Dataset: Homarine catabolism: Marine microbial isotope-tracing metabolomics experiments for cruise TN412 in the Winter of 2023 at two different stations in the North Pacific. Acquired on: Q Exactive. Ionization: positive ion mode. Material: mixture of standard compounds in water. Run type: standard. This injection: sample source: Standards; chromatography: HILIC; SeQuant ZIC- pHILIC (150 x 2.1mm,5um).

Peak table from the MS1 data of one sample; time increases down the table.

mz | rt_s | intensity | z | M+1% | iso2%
126.092 | 628 | 4.9e4 | - | - | -
99.092 | 628 | 3.4e4 | - | - | -
167.154 | 628 | 2.4e4 | - | - | -
602.184 | 629 | 1.4e5 | - | - | -
145.050 | 629 | 1.1e5 | - | - | -
587.140 | 629 | 6.6e4 | - | - | -
128.107 | 629 | 6.4e4 | - | - | -
580.202 | 629 | 6.3e4 | - | - | -
97.029 | 630 | 1.3e5 | - | - | -
140.018 | 630 | 4.6e4 | - | - | -
91.042 | 630 | 4.0e4 | - | - | -
158.037 | 630 | 3.8e4 | - | - | -
142.004 | 630 | 3.0e4 | - | - | -
119.040 | 630 | 2.9e4 | - | - | -
113.109 | 631 | 1.3e5 | - | - | -
75.045 | 631 | 7.4e4 | - | - | -
274.274 | 631 | 4.8e4 | - | - | -
159.030 | 631 | 4.5e4 | - | - | -
360.987 | 631 | 3.7e4 | - | - | -
297.049 | 631 | 3.0e4 | - | - | -
410.133 | 632 | 1.4e5 | - | - | -
193.989 | 632 | 4.8e4 | - | - | -
383.218 | 632 | 4.8e4 | - | - | -
219.041 | 632 | 4.3e4 | - | - | -
157.032 | 632 | 4.2e4 | - | - | -
60.058 | 632 | 3.8e4 | - | - | -
286.150 | 632 | 3.7e4 | - | - | -
199.181 | 632 | 3.5e4 | - | - | -
355.066 | 632 | 3.4e4 | - | - | -
134.064 | 632 | 3.3e4 | - | - | -
313.053 | 632 | 3.1e4 | - | - | -
163.060 | 632 | 3.1e4 | - | - | -
492.324 | 632 | 2.8e4 | - | - | -
597.228 | 632 | 2.5e4 | - | - | -
544.128 | 633 | 1.6e5 | - | - | -
355.022 | 633 | 7.6e4 | - | - | -
367.121 | 633 | 5.9e4 | - | - | -
466.083 | 633 | 5.0e4 | - | - | -
160.097 | 633 | 4.6e4 | - | - | -
234.185 | 633 | 4.2e4 | - | - | -
634.119 | 633 | 4.2e4 | - | - | -
510.047 | 633 | 4.0e4 | - | - | -
111.805 | 633 | 3.8e4 | - | - | -
197.059 | 633 | 3.5e4 | - | - | -
112.421 | 633 | 3.5e4 | - | - | -
609.122 | 633 | 3.0e4 | - | - | -
230.248 | 633 | 2.5e4 | - | - | -
179.049 | 633 | 2.3e4 | - | - | -
333.039 | 634 | 1.1e5 | - | - | -
488.066 | 634 | 8.3e4 | - | - | -
454.097 | 634 | 7.2e4 | - | - | -
248.170 | 634 | 5.0e4 | - | - | -
336.326 | 634 | 4.5e4 | - | - | -
157.097 | 634 | 3.9e4 | - | - | -
406.013 | 634 | 3.7e4 | - | - | -
399.109 | 634 | 3.3e4 | - | - | -
624.166 | 634 | 1.0e5 | - | - | -
87.092 | 634 | 6.8e4 | - | - | -
91.030 | 634 | 6.4e4 | - | - | -
102.128 | 634 | 5.3e4 | - | - | -
448.080 | 634 | 5.2e4 | - | - | -
97.089 | 634 | 4.3e4 | - | - | -
170.129 | 634 | 3.3e4 | - | - | -
117.066 | 634 | 3.0e4 | - | - | -
87.064 | 634 | 2.9e4 | - | - | -
173.059 | 635 | 6.9e4 | - | - | -
221.978 | 635 | 5.8e4 | - | - | -
235.006 | 635 | 5.0e4 | - | - | -
215.970 | 635 | 4.0e4 | - | - | -
324.077 | 635 | 3.8e4 | - | - | -
408.169 | 635 | 3.3e4 | - | - | -
522.145 | 635 | 3.3e4 | - | - | -
355.009 | 635 | 2.8e4 | - | - | -
139.050 | 635 | 2.7e4 | - | - | -
172.097 | 635 | 2.7e4 | - | - | -
105.070 | 636 | 5.7e4 | - | - | -
259.096 | 636 | 5.0e4 | - | - | -
67.055 | 636 | 4.9e4 | - | - | -
276.033 | 636 | 4.0e4 | - | - | -
166.098 | 636 | 2.9e4 | - | - | -
82.014 | 636 | 2.6e4 | - | - | -
136.051 | 637 | 1.7e5 | - | - | -
389.102 | 637 | 1.1e5 | - | - | -
377.004 | 637 | 3.5e4 | - | - | -
149.060 | 637 | 3.2e4 | - | - | -
150.027 | 637 | 3.1e4 | - | - | -
343.296 | 637 | 2.6e4 | - | - | -
261.121 | 638 | 5.7e4 | - | - | -
566.109 | 638 | 4.5e4 | - | - | -
236.113 | 638 | 3.7e4 | - | - | -
170.027 | 638 | 3.5e4 | - | - | -
180.045 | 638 | 2.8e4 | - | - | -
60.058 | 639 | 4.4e4 | - | - | -
116.017 | 639 | 3.4e4 | - | - | -
72.045 | 639 | 2.6e4 | - | - | -
106.075 | 639 | 2.5e4 | - | - | -
411.084 | 640 | 6.7e4 | - | - | -
290.035 | 640 | 2.8e4 | - | - | -
341.104 | 640 | 2.6e4 | - | - | -
212.033 | 641 | 5.4e4 | - | - | -
219.047 | 641 | 3.8e4 | - | - | -
106.066 | 641 | 2.6e4 | - | - | -
96.056 | 641 | 2.4e4 | - | - | -
97.065 | 641 | 2.4e4 | - | - | -
131.118 | 642 | 3.7e4 | - | - | -
122.007 | 642 | 2.9e4 | - | - | -
125.038 | 643 | 4.4e4 | - | - | -
167.107 | 643 | 3.7e4 | - | - | -
356.989 | 643 | 3.5e4 | - | - | -
375.938 | 643 | 3.3e4 | - | - | -
251.054 | 643 | 3.0e4 | - | - | -
256.059 | 643 | 3.0e4 | - | - | -
272.970 | 644 | 1.7e5 | - | - | -
113.110 | 644 | 1.1e5 | - | - | -
459.076 | 644 | 5.7e4 | - | - | -
99.092 | 644 | 2.9e4 | - | - | -
204.054 | 644 | 2.7e4 | - | - | -
73.077 | 645 | 6.3e4 | - | - | -
213.094 | 645 | 5.3e4 | - | - | -
339.028 | 645 | 4.1e4 | - | - | -
137.984 | 645 | 3.5e4 | - | - | -
140.986 | 645 | 2.9e4 | - | - | -
351.938 | 645 | 2.8e4 | - | - | -
392.096 | 645 | 8.6e4 | - | - | -
80.021 | 645 | 3.2e4 | - | - | -
294.952 | 646 | 6.1e4 | - | - | -
120.048 | 646 | 5.5e4 | - | - | -
313.996 | 646 | 4.5e4 | - | - | -
202.990 | 646 | 4.5e4 | - | - | -
144.927 | 646 | 4.4e4 | - | - | -
196.982 | 646 | 4.2e4 | - | - | -
605.177 | 646 | 4.2e4 | - | - | -
139.988 | 646 | 4.0e4 | - | - | -
97.017 | 646 | 3.7e4 | - | - | -
119.040 | 646 | 3.4e4 | - | - | -
162.929 | 646 | 2.7e4 | - | - | -
153.139 | 646 | 2.6e4 | - | - | -
183.161 | 646 | 2.4e4 | - | - | -
263.099 | 647 | 1.1e5 | - | - | -
186.953 | 647 | 3.0e4 | - | - | -
531.141 | 647 | 3.0e4 | - | - | -
275.091 | 647 | 2.7e4 | - | - | -
78.956 | 647 | 2.6e4 | - | - | -
383.400 | 647 | 2.5e4 | - | - | -
193.002 | 648 | 3.3e4 | - | - | -
226.053 | 648 | 3.1e4 | - | - | -
166.975 | 648 | 2.6e4 | - | - | -
64.017 | 649 | 5.8e4 | - | - | -
261.026 | 650 | 6.1e4 | - | - | -
246.082 | 650 | 5.2e4 | - | - | -
189.095 | 650 | 4.0e4 | - | - | -
629.237 | 650 | 3.9e4 | - | - | -
178.986 | 650 | 3.2e4 | - | - | -
545.999 | 650 | 3.0e4 | - | - | -
339.264 | 650 | 2.9e4 | - | - | -
111.044 | 650 | 2.6e4 | - | - | -
221.042 | 651 | 1.1e5 | - | - | -
95.019 | 651 | 3.2e4 | - | - | -
129.077 | 651 | 3.2e4 | - | - | -
160.097 | 651 | 2.6e4 | - | - | -
245.048 | 652 | 5.4e4 | - | - | -
96.958 | 652 | 3.2e4 | - | - | -
151.097 | 652 | 2.9e4 | - | - | -
427.182 | 652 | 2.7e4 | - | - | -
183.086 | 653 | 1.7e5 | - | - | -
165.076 | 653 | 5.4e4 | - | - | -
134.019 | 653 | 5.1e4 | - | - | -
139.123 | 653 | 2.5e4 | - | - | -
227.050 | 654 | 1.5e5 | - | - | -
387.147 | 654 | 1.1e5 | - | - | -
262.060 | 654 | 6.5e4 | - | - | -
228.232 | 654 | 3.7e4 | - | - | -
168.032 | 654 | 2.9e4 | - | - | -
117.074 | 655 | 9.0e4 | - | - | -
131.082 | 655 | 5.3e4 | - | - | -
200.113 | 655 | 4.8e4 | - | - | -
69.034 | 655 | 3.4e4 | - | - | -
429.083 | 655 | 3.4e4 | - | - | -
445.165 | 655 | 1.0e5 | - | - | -
301.143 | 655 | 7.5e4 | - | - | -
303.138 | 655 | 4.5e4 | - | - | -
385.093 | 655 | 4.5e4 | - | - | -
206.040 | 657 | 1.7e5 | - | - | -
166.047 | 657 | 1.1e5 | - | - | -
474.199 | 657 | 7.3e4 | - | - | -
412.057 | 657 | 6.0e4 | - | - | -
514.225 | 657 | 4.7e4 | - | - | -
240.053 | 657 | 4.6e4 | - | - | -
362.984 | 657 | 4.5e4 | - | - | -
586.245 | 657 | 3.7e4 | - | - | -
100.040 | 657 | 3.0e4 | - | - | -
91.053 | 657 | 6.9e4 | - | - | -
185.092 | 657 | 6.7e4 | - | - | -
149.117 | 657 | 6.6e4 | - | - | -
131.034 | 657 | 5.5e4 | - | - | -
220.129 | 657 | 5.4e4 | - | - | -
227.200 | 657 | 5.3e4 | - | - | -
285.119 | 657 | 4.7e4 | - | - | -
161.542 | 657 | 4.2e4 | - | - | -
99.092 | 657 | 3.8e4 | - | - | -
481.252 | 658 | 9.1e4 | - | - | -
496.181 | 658 | 7.9e4 | - | - | -
373.164 | 658 | 7.7e4 | - | - | -
446.163 | 658 | 7.0e4 | - | - | -
85.029 | 658 | 5.2e4 | - | - | -
162.613 | 658 | 4.9e4 | - | - | -
468.144 | 658 | 4.4e4 | - | - | -
362.086 | 659 | 5.5e4 | - | - | -
193.134 | 659 | 4.8e4 | - | - | -
313.176 | 659 | 4.2e4 | - | - | -
199.169 | 659 | 4.1e4 | - | - | -
114.128 | 659 | 3.3e4 | - | - | -
525.215 | 660 | 8.0e4 | - | - | -
665.298 | 660 | 6.1e4 | - | - | -
215.088 | 660 | 5.3e4 | - | - | -
77.039 | 660 | 5.3e4 | - | - | -
423.183 | 660 | 3.2e4 | - | - | -
491.110 | 661 | 1.3e5 | - | - | -
109.076 | 661 | 9.9e4 | - | - | -
197.140 | 661 | 8.5e4 | - | - | -
503.234 | 661 | 6.2e4 | - | - | -
213.094 | 661 | 6.0e4 | - | - | -
320.103 | 661 | 4.9e4 | - | - | -
223.097 | 661 | 4.6e4 | - | - | -
112.051 | 661 | 4.3e4 | - | - | -
204.053 | 661 | 4.2e4 | - | - | -
97.077 | 661 | 4.0e4 | - | - | -
105.045 | 661 | 3.6e4 | - | - | -
251.985 | 661 | 3.5e4 | - | - | -
195.122 | 661 | 3.0e4 | - | - | -
608.159 | 662 | 1.1e5 | - | - | -
126.103 | 662 | 6.8e4 | - | - | -
121.570 | 662 | 6.4e4 | - | - | -
279.085 | 662 | 6.2e4 | - | - | -
156.991 | 662 | 5.0e4 | - | - | -
153.066 | 662 | 4.6e4 | - | - | -
382.130 | 662 | 3.5e4 | - | - | -
156.052 | 662 | 3.3e4 | - | - | -
453.221 | 663 | 8.7e4 | - | - | -
257.153 | 663 | 5.3e4 | - | - | -
168.113 | 663 | 5.1e4 | - | - | -
259.148 | 663 | 4.3e4 | - | - | -
408.169 | 663 | 4.1e4 | - | - | -
126.055 | 663 | 3.9e4 | - | - | -
319.107 | 663 | 3.7e4 | - | - | -
168.069 | 663 | 3.1e4 | - | - | -
84.045 | 663 | 3.0e4 | - | - | -
164.136 | 663 | 3.0e4 | - | - | -
96.069 | 663 | 2.4e4 | - | - | -
630.140 | 664 | 6.7e4 | - | - | -
792.205 | 664 | 4.8e4 | - | - | -
532.439 | 664 | 3.5e4 | - | - | -
319.069 | 665 | 3.2e4 | - | - | -
97.065 | 665 | 2.8e4 | - | - | -
60.058 | 666 | 6.1e4 | - | - | -
129.066 | 666 | 4.8e4 | - | - | -
134.064 | 666 | 4.1e4 | - | - | -
157.097 | 666 | 3.6e4 | - | - | -
265.104 | 666 | 3.3e4 | - | - | -
87.056 | 666 | 2.7e4 | - | - | -
579.124 | 667 | 5.5e4 | - | - | -
115.123 | 667 | 4.2e4 | - | - | -
412.001 | 667 | 4.0e4 | - | - | -
111.805 | 667 | 2.9e4 | - | - | -
355.934 | 667 | 2.9e4 | - | - | -
230.248 | 667 | 2.9e4 | - | - | -
601.106 | 667 | 2.8e4 | - | - | -
390.019 | 668 | 1.7e5 | - | - | -
713.085 | 668 | 1.4e5 | 1 | 32 | -
735.066 | 668 | 1.1e5 | 1 | 29 | -
424.032 | 668 | 9.1e4 | - | - | -
446.014 | 668 | 6.8e4 | - | - | -
449.118 | 668 | 6.2e4 | - | - | -
176.092 | 668 | 6.0e4 | - | - | -
384.010 | 668 | 6.0e4 | - | - | -
557.142 | 668 | 5.6e4 | - | - | -
450.077 | 668 | 3.5e4 | - | - | -
160.023 | 668 | 3.1e4 | - | - | -
391.112 | 668 | 3.1e4 | - | - | -
304.125 | 668 | 2.5e4 | - | - | -
113.110 | 668 | 1.3e5 | - | - | -
409.063 | 668 | 6.6e4 | - | - | -
466.055 | 668 | 4.2e4 | - | - | -
284.197 | 668 | 3.1e4 | - | - | -
115.076 | 668 | 3.1e4 | - | - | -
425.029 | 668 | 2.8e4 | - | - | -
151.097 | 668 | 2.8e4 | - | - | -
126.066 | 668 | 2.4e4 | - | - | -
343.295 | 669 | 3.6e4 | - | - | -
218.064 | 669 | 2.5e4 | - | - | -
112.174 | 669 | 2.5e4 | - | - | -
91.055 | 670 | 1.5e5 | - | - | -
226.107 | 670 | 4.5e4 | - | - | -
97.017 | 670 | 3.9e4 | - | - | -
97.089 | 670 | 3.4e4 | - | - | -
112.421 | 670 | 2.9e4 | - | - | -
112.051 | 671 | 4.9e4 | - | - | -
88.051 | 671 | 3.9e4 | - | - | -
355.368 | 671 | 2.8e4 | - | - | -
405.993 | 671 | 2.8e4 | - | - | -
391.022 | 671 | 2.3e4 | - | - | -
207.018 | 672 | 3.2e4 | - | - | -
150.078 | 672 | 3.0e4 | - | - | -
191.111 | 672 | 2.8e4 | - | - | -
228.123 | 673 | 2.3e4 | - | - | -
105.070 | 675 | 3.8e4 | - | - | -
204.054 | 675 | 2.8e4 | - | - | -
256.984 | 675 | 2.6e4 | - | - | -
60.058 | 676 | 6.3e4 | - | - | -
140.038 | 676 | 4.5e4 | - | - | -
256.059 | 676 | 3.4e4 | - | - | -
171.138 | 676 | 3.3e4 | - | - | -
89.060 | 676 | 2.5e4 | - | - | -
67.042 | 677 | 3.1e4 | - | - | -
312.041 | 678 | 1.1e5 | - | - | -
193.095 | 678 | 1.1e5 | - | - | -
291.069 | 678 | 4.8e4 | - | - | -
275.091 | 678 | 4.5e4 | - | - | -
383.218 | 678 | 3.4e4 | - | - | -
92.071 | 678 | 3.4e4 | - | - | -
136.950 | 678 | 2.6e4 | - | - | -
137.082 | 678 | 2.4e4 | - | - | -
113.110 | 679 | 1.1e5 | - | - | -
96.958 | 679 | 6.6e4 | - | - | -
212.033 | 679 | 6.4e4 | - | - | -
89.108 | 679 | 4.2e4 | - | - | -
126.053 | 679 | 2.7e4 | - | - | -
82.053 | 679 | 2.6e4 | - | - | -
149.117 | 679 | 2.6e4 | - | - | -
124.087 | 680 | 1.8e5 | - | - | -
86.097 | 680 | 1.4e5 | - | - | -
261.121 | 680 | 6.3e4 | - | - | -
452.881 | 680 | 5.8e4 | - | - | -
198.185 | 680 | 5.1e4 | - | - | -
140.107 | 680 | 3.3e4 | - | - | -
479.094 | 680 | 3.1e4 | - | - | -
370.982 | 680 | 2.8e4 | - | - | -
316.188 | 680 | 2.5e4 | - | - | -
378.901 | 680 | 3.4e4 | - | - | -
166.975 | 680 | 3.1e4 | - | - | -
203.956 | 680 | 2.8e4 | - | - | -
183.102 | 680 | 2.3e4 | - | - | -
666.132 | 682 | 6.8e4 | 1 | 32 | -
218.936 | 682 | 3.5e4 | - | - | -
78.956 | 682 | 3.4e4 | - | - | -
112.421 | 682 | 2.6e4 | - | - | -
115.964 | 682 | 2.6e4 | - | - | -
294.952 | 682 | 1.0e5 | - | - | -
112.051 | 682 | 4.0e4 | - | - | -
168.946 | 682 | 3.6e4 | - | - | -
162.929 | 683 | 7.2e4 | - | - | -
64.017 | 683 | 6.6e4 | - | - | -
375.938 | 683 | 5.2e4 | - | - | -
351.938 | 683 | 3.9e4 | - | - | -
213.094 | 683 | 3.2e4 | - | - | -
113.109 | 684 | 1.1e5 | - | - | -
144.928 | 684 | 7.8e4 | - | - | -
122.007 | 684 | 6.6e4 | - | - | -
141.051 | 684 | 6.5e4 | - | - | -
278.903 | 684 | 4.9e4 | - | - | -
186.944 | 684 | 4.2e4 | - | - | -
120.972 | 684 | 4.1e4 | - | - | -
311.945 | 684 | 3.4e4 | - | - | -
140.959 | 684 | 3.2e4 | - | - | -
209.069 | 684 | 2.8e4 | - | - | -
186.953 | 684 | 2.4e4 | - | - | -
137.984 | 685 | 6.1e4 | - | - | -
202.922 | 685 | 5.5e4 | - | - | -
374.904 | 685 | 3.6e4 | - | - | -
234.918 | 685 | 2.7e4 | - | - | -
112.076 | 685 | 2.4e4 | - | - | -
97.040 | 686 | 4.1e4 | - | - | -
313.996 | 686 | 3.6e4 | - | - | -
324.077 | 686 | 3.1e4 | - | - | -
62.982 | 687 | 1.7e5 | - | - | -
112.062 | 687 | 6.8e4 | - | - | -
165.113 | 687 | 3.2e4 | - | - | -
208.935 | 687 | 2.4e4 | - | - | -
335.978 | 687 | 2.4e4 | - | - | -
115.076 | 687 | 2.4e4 | - | - | -
297.960 | 687 | 2.3e4 | - | - | -
290.034 | 688 | 4.0e4 | - | - | -
178.986 | 688 | 3.1e4 | - | - | -
346.982 | 688 | 2.6e4 | - | - | -
180.044 | 689 | 3.7e4 | - | - | -
105.070 | 689 | 3.7e4 | - | - | -
190.050 | 689 | 2.8e4 | - | - | -
116.017 | 689 | 2.8e4 | - | - | -
166.065 | 689 | 2.5e4 | - | - | -
212.074 | 691 | 9.0e4 | - | - | -
125.038 | 691 | 6.4e4 | - | - | -
381.074 | 691 | 5.5e4 | - | - | -
96.056 | 691 | 2.4e4 | - | - | -
274.059 | 692 | 9.2e4 | - | - | -
171.982 | 692 | 3.5e4 | - | - | -
363.938 | 692 | 3.5e4 | - | - | -
358.983 | 692 | 3.4e4 | - | - | -
481.908 | 692 | 3.1e4 | - | - | -
197.017 | 692 | 3.0e4 | - | - | -
484.107 | 693 | 7.3e4 | - | - | -
